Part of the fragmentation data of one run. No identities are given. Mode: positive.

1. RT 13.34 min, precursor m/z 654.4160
mz|Abundance
177.103|22
214.003|32
217.168|38
269.187|30
295.256|24
335.178|24
341.146|64
442.286|22
512.447|24
563.331|36
574.522|24
593.407|46
616.460|53
654.417|100

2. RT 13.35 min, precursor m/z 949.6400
mz|Abundance
240.133|3
321.240|2
424.961|2
489.427|2
577.138|2
580.293|2
642.876|2
644.654|3
718.871|2
856.658|4
908.290|5
909.403|2
912.517|2
949.627|100

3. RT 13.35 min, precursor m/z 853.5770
mz|Abundance
89.070|4
115.079|4
118.084|5
145.103|4
173.131|4
282.065|4
298.088|3
301.205|4
354.248|5
371.103|4
373.088|6
409.781|6
445.127|3
481.272|3
523.135|6
600.430|4
663.727|3
674.132|4
695.519|4
712.065|4
723.450|3
808.478|3
822.042|3
825.547|5
837.160|4
853.573|100

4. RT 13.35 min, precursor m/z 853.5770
mz|Abundance
138.099|2
144.982|2
191.129|4
223.074|4
286.143|4
343.019|4
356.071|3
372.129|2
373.105|2
374.083|3
374.311|2
379.312|3
425.249|4
430.070|3
430.095|3
486.875|3
581.483|2
591.038|3
629.270|2
643.536|5
666.443|3
680.466|2
759.681|3
822.082|3
837.446|3
853.576|100

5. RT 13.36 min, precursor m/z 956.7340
mz|Abundance
117.092|2
175.133|3
227.192|9
227.204|2
283.155|4
397.287|2
429.257|2
452.158|4
473.154|3
493.476|4
657.334|2
665.510|6
683.016|2
693.465|4
700.624|2
717.321|2
734.537|2
741.624|2
779.641|2
838.586|2
857.818|2
898.960|3
899.251|2
930.614|3
956.733|100

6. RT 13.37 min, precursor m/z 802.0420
mz|Abundance
89.059|8
89.064|9
173.130|9
173.154|8
176.134|8
305.248|8
327.268|16
341.216|9
383.197|7
689.248|9
719.923|7
765.492|8
766.566|10
776.980|11
802.030|100

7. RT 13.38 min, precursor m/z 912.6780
mz|Abundance
227.207|100
240.861|16
262.186|16
307.254|14
315.253|20
316.265|16
423.306|15
475.225|48
494.364|15
699.044|28
721.458|33
737.506|15
834.648|30
841.339|15
867.621|16
870.904|20

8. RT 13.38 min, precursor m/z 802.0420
mz|Abundance
113.064|10
148.113|3
200.129|6
233.179|7
295.114|5
345.031|4
357.239|4
369.213|4
463.359|4
512.316|4
526.356|5
545.500|4
625.619|6
639.071|6
699.495|4
717.475|3
719.961|4
758.517|7
761.659|4
794.255|3
802.044|100

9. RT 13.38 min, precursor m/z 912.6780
mz|Abundance
159.109|22
223.014|20
227.203|100
277.196|21
280.172|22
360.289|18
400.250|24
507.337|24
516.758|19
534.245|17
680.266|21
687.428|20
688.476|18
697.437|32
708.459|24
743.145|26

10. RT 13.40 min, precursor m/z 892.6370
mz|Abundance
81.047|10
350.761|4
435.320|4
445.208|4
545.352|4
549.341|11
549.464|7
630.477|5
713.414|8
720.522|6
808.526|4
874.559|5
875.627|4
883.633|8
892.630|100

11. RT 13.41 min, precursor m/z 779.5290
mz|Abundance
116.076|28
175.145|20
234.185|25
280.178|15
327.199|16
509.474|18
511.978|31
534.670|21
552.461|21
618.145|15
721.279|28
733.503|21
734.101|30
739.003|19
739.269|18
779.517|100

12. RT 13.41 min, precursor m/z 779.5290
mz|Abundance
117.111|5
149.069|14
175.153|4
320.133|5
441.317|6
461.299|5
468.363|9
533.424|4
586.359|7
611.382|5
638.509|6
661.441|5
679.507|4
692.851|4
695.414|5
720.497|10
779.527|100

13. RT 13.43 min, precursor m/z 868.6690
mz|Abundance
214.130|3
227.169|4
227.202|13
227.213|6
228.208|6
249.170|4
272.243|3
300.724|6
303.191|6
334.963|3
372.144|2
408.305|4
411.194|3
443.299|3
498.736|3
503.854|3
507.353|2
605.494|2
725.994|3
759.477|5
786.986|2
810.314|3
849.586|7
854.088|3
868.676|100

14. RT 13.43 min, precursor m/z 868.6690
mz|Abundance
226.164|3
227.201|20
385.383|2
404.329|4
594.405|2
645.456|3
769.955|2
796.506|2
834.230|3
852.340|2
853.026|2
868.673|100

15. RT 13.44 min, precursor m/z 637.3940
mz|Abundance
191.152|67
215.102|89
223.162|85
238.173|100
282.171|78
333.254|96
361.438|93
368.154|70
385.172|78
431.660|74
467.379|85
485.338|74
528.481|78
557.494|100
593.607|67
609.372|74

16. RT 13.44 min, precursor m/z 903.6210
mz|Abundance
117.091|66
233.174|62
247.175|83
250.182|79
340.999|62
460.800|100
531.273|69
550.368|72
581.472|90
735.565|62
872.549|76
887.963|62

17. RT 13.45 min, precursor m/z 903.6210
mz|Abundance
230.147|7
355.228|7
636.392|9
644.433|14
724.486|7
800.690|6
814.548|10
841.604|7
845.581|7
853.580|8
869.105|9
876.568|7
886.624|8
894.670|6
903.611|100

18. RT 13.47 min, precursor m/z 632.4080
mz|Abundance
74.097|33
109.099|35
163.152|37
175.145|57
208.169|35
235.027|37
249.222|52
260.053|41
284.305|57
371.252|52
396.283|100
436.277|37
458.794|37
534.326|37
562.165|33
585.505|44
598.428|46
615.449|46

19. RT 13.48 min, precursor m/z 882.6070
mz|Abundance
117.090|84
117.099|29
271.194|29
291.263|32
356.282|35
580.407|48
602.614|29
631.576|35
668.085|100
693.691|35
700.359|31
756.931|32
798.592|34
801.696|34
805.185|32
848.671|42
854.779|29
865.654|31

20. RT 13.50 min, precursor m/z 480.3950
mz|Abundance
69.070|4
71.092|14
98.987|100
100.112|5
133.086|12
137.054|5
155.990|4
166.139|4
201.140|4
211.114|6
225.140|4
255.235|4
256.229|8
279.130|4
282.279|4
291.227|10
310.321|11
329.237|4
337.277|4
390.249|4
436.311|3
439.128|5
441.294|4
441.311|7
480.393|3

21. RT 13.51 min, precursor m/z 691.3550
mz|Abundance
97.070|8
115.077|6
157.131|5
259.117|7
377.320|9
379.241|6
410.329|12
437.345|8
512.154|6
591.958|6
593.580|11
631.457|8
648.987|22
664.466|7
679.734|5
691.353|100

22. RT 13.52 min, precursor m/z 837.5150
mz|Abundance
117.097|4
175.969|4
282.060|4
284.050|3
357.065|3
431.075|4
441.307|6
487.813|4
632.696|11
699.688|3
747.546|3
748.525|3
791.588|3
792.595|3
796.942|3
806.443|3
813.264|4
837.520|100

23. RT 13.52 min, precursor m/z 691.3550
mz|Abundance
111.060|86
248.254|100
282.183|95
284.242|52
310.347|41
352.346|45
382.712|64
457.439|41
465.327|57
469.342|77
492.384|55
569.882|70
575.375|41
575.431|52
643.436|41
650.473|50
655.718|41
673.542|64

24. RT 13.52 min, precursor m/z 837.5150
mz|Abundance
358.041|3
358.071|4
361.138|4
391.239|5
434.882|3
437.344|4
462.154|5
505.109|4
522.406|3
588.878|4
613.168|8
696.843|4
751.742|3
758.517|5
762.089|4
778.239|4
793.547|5
795.953|3
815.549|4
819.542|3
821.815|5
837.517|100

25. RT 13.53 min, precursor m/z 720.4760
mz|Abundance
128.056|35
228.155|65
241.205|39
340.184|35
341.097|32
392.166|33
431.186|32
487.352|33
499.678|39
516.377|40
535.629|33
563.508|47
564.292|32
571.491|35
583.438|100
611.479|32
612.544|53
620.636|51
702.544|58

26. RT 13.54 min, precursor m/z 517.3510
mz|Abundance
181.163|41
195.125|100
239.218|22
288.280|43
307.128|26
311.154|33
363.160|22
363.172|91
364.169|22
399.107|22
401.144|25
420.222|23
459.292|31
459.415|48
459.430|72
476.331|28

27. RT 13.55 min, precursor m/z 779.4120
mz|Abundance
100.113|4
157.096|4
227.202|4
228.198|5
278.242|4
301.273|4
312.146|4
363.301|4
427.195|4
437.229|4
496.338|5
513.677|7
559.059|7
592.500|4
647.442|6
662.452|4
726.456|4
729.526|10
733.550|6
741.558|4
762.472|4
779.420|100

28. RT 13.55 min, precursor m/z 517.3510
mz|Abundance
147.067|14
151.111|18
191.148|14
296.181|21
304.219|14
309.114|14
364.174|38
406.203|16
429.374|18
459.409|18
459.430|100
460.414|19

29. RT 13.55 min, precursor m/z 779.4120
mz|Abundance
127.071|4
152.113|5
252.205|9
306.893|5
375.128|3
408.313|5
437.317|3
477.295|3
478.326|3
501.469|3
524.342|3
592.491|7
597.496|3
606.844|3
636.890|3
698.977|3
699.584|6
710.962|14
716.575|3
736.441|3
739.359|3
739.974|3
779.416|100

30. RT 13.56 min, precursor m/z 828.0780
mz|Abundance
59.051|33
91.054|38
102.066|32
117.081|33
117.087|65
157.096|30
165.115|29
175.136|32
177.127|97
201.123|29
215.142|100
368.011|40
401.121|29
505.850|48
622.356|32
779.524|48
790.410|60
793.689|29

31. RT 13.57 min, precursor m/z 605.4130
mz|Abundance
109.109|6
113.100|7
115.086|15
122.098|7
145.108|7
151.161|5
189.134|5
197.146|5
221.022|5
274.129|6
279.224|6
438.216|5
455.337|6
489.351|5
507.314|9
543.432|5
561.332|7
587.353|6
589.341|5
605.416|100

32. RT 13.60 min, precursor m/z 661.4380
mz|Abundance
109.067|38
125.126|39
155.048|28
189.037|28
251.169|25
262.255|25
313.235|36
329.281|28
341.330|31
425.282|100
432.344|32
440.210|28
462.218|28
551.320|28
551.345|26
598.573|47
601.384|29
617.526|42
621.393|43

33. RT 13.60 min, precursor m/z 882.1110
mz|Abundance
99.045|10
104.104|14
127.078|11
237.168|13
476.346|21
521.296|12
584.229|16
618.207|13
651.377|9
699.636|9
709.222|13
718.526|11
756.948|10
757.681|9
766.533|25
879.374|13
882.114|100

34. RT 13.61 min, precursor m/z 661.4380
mz|Abundance
94.071|5
131.068|4
131.117|4
177.114|4
185.080|4
266.244|4
279.102|4
280.267|4
305.290|9
335.283|4
338.898|4
459.262|5
461.378|5
520.918|4
537.944|4
557.526|4
558.502|4
583.545|4
598.429|4
600.568|4
607.389|5
625.586|4
643.435|6
661.442|100

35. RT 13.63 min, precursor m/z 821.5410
mz|Abundance
73.064|5
179.171|5
189.050|5
224.160|5
269.143|5
289.162|13
295.124|8
326.210|5
328.069|5
504.344|8
523.504|14
680.460|5
684.199|5
776.534|9
807.036|5
821.531|100

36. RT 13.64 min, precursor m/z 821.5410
mz|Abundance
113.133|7
275.125|5
314.279|6
344.753|6
348.256|6
365.308|6
389.272|8
420.247|6
447.260|5
477.321|6
535.435|9
551.065|7
605.442|5
633.504|10
722.400|6
759.528|6
762.581|6
787.125|6
821.532|100

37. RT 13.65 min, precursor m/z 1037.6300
mz|Abundance
421.003|5
458.300|5
656.342|6
802.362|4
823.605|5
955.696|4
985.090|6
1018.932|5
1020.805|4
1033.118|4
1037.626|100

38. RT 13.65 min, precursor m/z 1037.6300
mz|Abundance
355.062|5
375.297|8
578.141|6
618.445|7
665.417|6
665.552|7
941.661|6
975.554|8
984.736|7
986.629|8
993.032|5
997.952|6
998.584|6
1024.722|5
1029.611|8
1037.617|100

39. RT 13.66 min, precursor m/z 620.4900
mz|Abundance
111.044|5
175.140|7
227.202|100
228.209|5
295.240|6
315.240|6
330.257|5
400.998|7
408.193|5
421.319|5
487.321|7
585.454|5
609.636|5

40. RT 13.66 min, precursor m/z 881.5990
mz|Abundance
257.210|5
323.221|5
452.202|8
748.972|6
822.550|6
825.480|6
863.612|6
881.591|100

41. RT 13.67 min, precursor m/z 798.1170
mz|Abundance
123.121|52
195.135|43
334.665|45
431.257|55
487.330|57
611.375|100
678.387|57
758.357|43
770.485|43

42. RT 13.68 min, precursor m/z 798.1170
mz|Abundance
115.078|59
245.196|100
312.349|95
337.226|66
401.285|66
417.791|88
496.384|44
498.814|59
569.072|80
641.339|49
708.481|61
735.487|73

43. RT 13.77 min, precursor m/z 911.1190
mz|Abundance
586.466|12
711.561|14
821.519|8
828.939|10
838.515|8
869.977|7
871.065|8
877.258|8
892.494|7
903.062|10
911.109|100

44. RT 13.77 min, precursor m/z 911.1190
mz|Abundance
96.929|6
173.097|12
174.144|7
253.192|5
507.125|5
511.910|5
676.185|5
729.438|5
734.503|7
764.411|6
782.443|5
793.756|9
829.935|5
852.961|7
865.497|5
868.662|7
911.128|100

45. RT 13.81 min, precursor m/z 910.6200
mz|Abundance
123.098|79
232.169|61
368.283|94
423.312|55
448.399|58
833.463|67
868.089|100

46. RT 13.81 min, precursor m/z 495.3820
mz|Abundance
95.088|49
97.097|26
133.083|37
133.091|38
135.117|40
152.111|17
177.114|17
221.140|18
239.156|19
283.185|100
284.186|22
327.087|17
417.444|18
419.409|18
439.422|22
478.479|17

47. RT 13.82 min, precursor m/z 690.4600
mz|Abundance
177.157|5
184.933|6
193.079|6
219.134|7
225.106|6
268.035|8
362.958|5
440.261|5
455.325|5
503.417|5
504.323|8
536.165|5
563.385|5
645.421|5
646.510|8
673.427|5
690.466|100

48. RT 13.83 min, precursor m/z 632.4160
mz|Abundance
165.159|50
175.153|87
197.229|82
263.098|63
266.242|92
389.258|58
545.345|55
554.380|53
571.511|100
586.540|97
593.412|84

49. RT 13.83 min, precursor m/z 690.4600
mz|Abundance
139.065|7
365.118|7
377.294|10
417.193|9
506.492|9
550.362|12
550.503|7
574.218|7
595.467|7
628.433|7
663.380|7
673.520|15
690.462|100

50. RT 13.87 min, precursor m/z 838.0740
mz|Abundance
74.096|5
143.064|4
289.691|5
307.763|11
355.246|5
415.042|4
477.348|8
492.523|4
541.652|4
606.463|5
707.795|5
755.945|6
792.583|4
838.075|100

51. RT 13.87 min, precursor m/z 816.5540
mz|Abundance
115.076|5
328.183|7
505.446|7
517.405|6
745.585|5
816.551|100

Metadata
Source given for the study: cover crops
Preparation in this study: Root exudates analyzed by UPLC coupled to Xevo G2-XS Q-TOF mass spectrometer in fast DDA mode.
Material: root exudate
Project: CoverCrop RootExudates LCMS/MS DDA
